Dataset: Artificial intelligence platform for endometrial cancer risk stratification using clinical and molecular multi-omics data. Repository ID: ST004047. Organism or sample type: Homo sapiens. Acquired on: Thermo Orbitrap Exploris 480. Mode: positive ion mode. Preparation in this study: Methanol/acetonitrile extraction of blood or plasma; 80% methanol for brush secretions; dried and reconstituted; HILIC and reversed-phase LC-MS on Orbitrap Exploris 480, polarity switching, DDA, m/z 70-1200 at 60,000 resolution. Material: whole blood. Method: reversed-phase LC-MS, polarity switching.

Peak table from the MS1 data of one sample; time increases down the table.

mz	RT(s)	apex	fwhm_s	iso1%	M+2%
92.286	604	7.9e5	5	-	-
611.540	604	7.7e5	4	-	-
752.558	605	4.8e6	5	40	-
846.598	606	8.8e5	5	-	-
766.537	606	7.4e5	5	67	-
535.471	606	4.7e5	5	-	-
429.372	607	6.8e6	4	34	-
593.598	607	5.9e5	7	-	-
632.528	608	2.4e6	3	45	-
569.364	608	2.0e6	3	33	-
553.390	608	1.9e6	3	35	-
618.512	608	1.5e6	3	-	-
648.523	608	1.1e6	3	-	-
794.605	608	4.3e6	8	-	-
798.566	608	1.5e6	5	59	22
822.635	609	1.1e6	9	57	-
836.543	610	3.0e6	6	46	13
651.534	610	1.8e6	6	43	-
725.559	610	8.0e5	11	-	-
856.584	610	2.1e6	10	-	-
797.624	610	1.2e6	11	-	-
102.123	611	2.3e6	3	-	-
86.840	611	4.7e5	6	-	-
764.522	612	6.4e5	5	-	-
83.838	612	5.4e5	5	-	-
792.553	613	5.2e6	5	47	-
760.664	613	1.7e6	5	48	-
89.619	614	3.4e6	7	-	-
89.731	614	1.8e6	7	-	-
864.621	614	1.4e6	6	-	-
89.842	614	5.3e5	5	-	-
102.123	614	2.0e6	5	-	-
132.132	614	1.5e6	15	-	-
844.525	614	1.1e6	7	47	-
818.568	614	7.0e5	7	-	-
165.091	614	6.4e5	3	-	-
307.300	614	4.8e5	4	-	-
445.368	615	6.3e6	4	32	-
627.535	615	5.4e6	10	49	12
774.563	616	2.8e6	5	55	21
